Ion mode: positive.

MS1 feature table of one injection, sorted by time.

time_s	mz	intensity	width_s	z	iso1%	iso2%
892	623.572	1.0e1	7	-	-	-
892	101.965	6.1e0	3	-	-	-
892	245.877	3.8e1	6	-	-	-
892	576.495	3.0e1	5	-	-	-
892	467.241	2.1e1	4	-	-	-
892	241.877	2.0e1	4	-	-	-
893	480.415	2.1e1	4	-	-	-
893	676.611	1.8e1	6	-	-	-
893	102.133	1.4e1	4	-	-	-
893	595.576	1.3e1	4	-	-	-
893	630.551	1.3e1	8	-	-	-
893	505.419	9.1e0	6	-	-	-
893	482.436	2.3e1	6	-	-	-
894	282.268	4.6e1	6	-	-	-
894	578.519	2.4e1	5	-	-	-
894	520.450	2.3e1	3	-	-	-
894	548.478	2.0e1	8	-	-	-
894	564.507	2.0e1	3	-	-	-
894	642.555	1.2e1	4	-	-	-
894	578.148	1.1e1	7	-	-	-
894	569.536	1.0e1	4	-	-	-
894	494.449	2.1e1	5	-	-	-
894	550.494	2.0e1	4	-	-	-
894	110.022	1.9e1	12	-	-	-
894	658.580	1.7e1	6	-	-	-
894	646.560	1.7e1	6	-	-	-
894	125.973	1.1e1	6	-	-	-
894	589.507	8.1e0	4	-	-	-
895	594.546	2.6e1	3	-	-	-
895	508.453	2.5e1	7	-	-	-
895	540.506	2.1e1	5	-	-	-
895	691.407	1.8e1	7	-	-	-
895	648.597	1.7e1	6	-	-	-
896	646.566	1.9e1	5	-	-	-
896	112.085	1.1e1	5	-	-	-
896	284.903	3.9e1	8	-	-	-
896	245.870	3.5e1	4	-	-	-
896	618.554	2.6e1	8	-	-	-
896	608.570	2.4e1	9	-	-	-
896	156.989	1.7e1	5	-	-	-
896	635.559	8.1e0	5	-	-	-
897	566.509	2.3e1	4	-	-	-
897	596.564	2.1e1	2	1	38	-
897	641.087	1.2e1	5	-	-	-
897	185.984	1.0e1	5	-	-	-
897	182.963	3.7e1	9	-	-	-
897	538.495	2.9e1	3	-	-	-
897	536.475	2.3e1	3	-	-	-
897	549.476	9.7e0	6	-	-	-
897	528.431	8.5e0	4	-	-	-
898	541.160	4.9e1	9	-	-	-
898	506.226	3.5e1	7	-	-	-
898	594.555	3.4e1	5	-	-	-
898	560.488	2.2e1	3	-	-	-
898	103.967	1.4e1	5	-	-	-
898	687.055	8.1e0	5	-	-	-
898	600.490	1.3e1	4	-	-	-
899	165.989	4.2e1	8	-	-	-
899	554.520	3.0e1	7	-	-	-
899	606.559	2.3e1	4	-	-	-
899	110.020	1.7e1	3	-	-	-
899	635.570	1.4e1	5	-	-	-
899	483.232	1.2e1	8	-	-	-
899	504.420	1.2e1	4	-	-	-
899	574.476	1.2e1	4	-	-	-
899	158.967	1.2e1	5	-	-	-
899	533.452	1.2e1	5	-	-	-
899	546.466	2.4e1	6	-	-	-
899	543.158	1.5e1	5	-	-	-
899	639.571	1.2e1	4	-	-	-
900	466.234	2.9e1	6	-	-	-
900	604.540	2.8e1	7	-	-	-
900	524.470	2.5e1	6	-	-	-
900	498.472	2.2e1	6	-	-	-
900	650.607	2.1e1	5	-	-	-
900	581.539	1.8e1	7	-	-	-
900	124.969	1.6e1	4	-	-	-
900	101.512	3.5e1	8	-	-	-
900	540.504	2.0e1	3	-	-	-
901	496.447	3.1e1	9	-	-	-
901	270.090	2.4e1	7	-	-	-
901	633.570	1.8e1	5	-	-	-
901	927.140	1.5e1	3	-	-	-
901	551.481	1.4e1	4	-	-	-
901	507.447	1.1e1	9	-	-	-
901	102.127	6.8e0	5	-	-	-
901	142.993	3.9e1	4	-	-	-
901	564.504	2.9e1	6	-	-	-
901	552.503	2.9e1	6	-	-	-
901	523.460	1.7e1	4	-	-	-
901	678.630	1.5e1	6	-	-	-
901	569.528	1.3e1	4	-	-	-
901	103.963	1.3e1	6	-	-	-
901	672.601	1.2e1	3	-	-	-
901	102.511	1.2e1	3	-	-	-
902	561.479	1.4e1	2	-	-	-
902	556.530	1.2e1	5	-	-	-
902	290.591	1.0e1	5	-	-	-
902	304.880	9.1e0	6	-	-	-
903	101.013	3.3e1	37	-	-	-
903	113.522	1.3e1	4	-	-	-
904	496.465	2.5e1	4	-	-	-
904	113.519	1.9e1	18	-	-	-
904	616.545	1.9e1	8	-	-	-
904	101.973	1.6e1	6	-	-	-
904	704.670	1.3e1	6	-	-	-
904	657.560	8.4e0	5	-	-	-
904	580.536	4.5e1	6	-	-	-
904	550.490	3.4e1	5	-	-	-
904	543.160	2.4e1	6	-	-	-
904	541.506	1.9e1	2	-	-	-
904	521.459	1.5e1	5	-	-	-
904	443.308	9.1e0	4	-	-	-
905	144.986	3.8e1	3	-	-	-
905	618.548	3.7e1	10	-	-	-
905	223.983	3.5e1	14	-	-	-
905	522.467	3.2e1	11	-	-	-
905	660.595	2.1e1	10	-	-	-
905	187.983	1.2e1	5	-	-	-
905	560.349	1.1e1	5	-	-	-
905	975.466	9.1e0	6	-	-	-
905	506.218	3.8e1	10	-	-	-
905	620.570	3.2e1	5	-	-	-
905	110.021	2.4e1	6	-	-	-
905	271.083	1.5e1	2	-	-	-
905	651.599	1.4e1	5	-	-	-
906	156.994	2.2e1	8	-	-	-
906	584.574	1.2e1	5	-	-	-
906	592.530	3.4e1	12	-	-	-
906	540.514	2.9e1	7	-	-	-
906	302.964	2.0e1	4	-	-	-
906	313.891	1.9e1	10	-	-	-
906	637.609	1.8e1	3	-	-	-
906	555.375	1.4e1	4	-	-	-
906	601.507	1.3e1	4	-	-	-
907	142.989	3.9e1	5	-	-	-
907	552.499	3.6e1	7	-	-	-
907	562.489	2.6e1	4	-	-	-
907	580.526	3.5e1	6	-	-	-
907	648.599	2.9e1	9	-	-	-
907	568.532	2.6e1	4	-	-	-
907	616.533	2.3e1	5	-	-	-
907	509.455	1.9e1	5	-	-	-
907	185.987	1.5e1	5	-	-	-
907	470.436	1.4e1	4	-	-	-
907	504.429	1.1e1	6	-	-	-
908	541.156	4.6e1	8	-	-	-
908	650.588	2.8e1	7	-	-	-
908	646.569	2.3e1	5	-	-	-
908	621.570	2.3e1	4	-	-	-
908	619.545	1.4e1	3	-	-	-
908	144.984	4.5e1	5	-	-	-
908	117.964	2.6e1	10	-	-	-
908	639.076	2.5e1	7	-	-	-
908	512.479	2.4e1	4	-	-	-
908	532.456	2.0e1	13	-	-	-
908	484.451	1.8e1	7	-	-	-
908	690.628	1.6e1	2	-	-	-
908	702.629	1.4e1	4	-	-	-
909	182.964	5.5e1	19	-	-	-
909	554.388	2.7e1	11	-	-	-
909	644.563	2.6e1	9	-	-	-
909	518.441	1.6e1	3	-	-	-
909	535.474	1.5e1	8	-	-	-
909	273.156	1.3e1	5	-	-	-
909	101.512	4.4e1	23	-	-	-
909	284.899	4.2e1	4	-	-	-
909	496.459	2.5e1	5	-	-	-
909	577.507	2.2e1	4	-	-	-
909	466.232	1.6e1	4	-	-	-
909	111.851	8.1e0	5	-	-	-
910	223.986	3.7e1	8	-	-	-
910	256.908	2.6e1	10	-	-	-
910	581.545	2.2e1	6	-	-	-
910	542.178	1.7e1	4	-	-	-
910	111.283	8.7e0	7	-	-	-
910	606.542	3.7e1	4	-	-	-
910	506.218	3.1e1	11	-	-	-
910	588.513	2.6e1	8	-	-	-
910	110.020	2.3e1	14	-	-	-
910	258.896	1.5e1	8	-	-	-
910	102.513	1.2e1	7	-	-	-
910	607.133	1.2e1	6	-	-	-
911	114.019	2.8e1	27	-	-	-
911	658.570	2.3e1	4	-	-	-
911	602.528	2.1e1	12	-	-	-
911	525.488	1.6e1	7	-	-	-
911	545.445	1.4e1	3	-	-	-
911	109.521	8.1e0	7	-	-	-
912	453.759	4.1e1	6	-	-	-
912	634.579	3.8e1	8	-	-	-
912	590.519	3.6e1	5	-	-	-
912	100.962	2.9e1	21	-	-	-
912	638.596	2.5e1	8	-	-	-
912	705.653	8.2e0	4	-	-	-
912	588.504	2.6e1	4	-	-	-
912	551.493	2.0e1	6	-	-	-
912	643.543	1.3e1	6	-	-	-
912	654.547	1.1e1	5	-	-	-
913	142.992	4.4e1	10	-	-	-
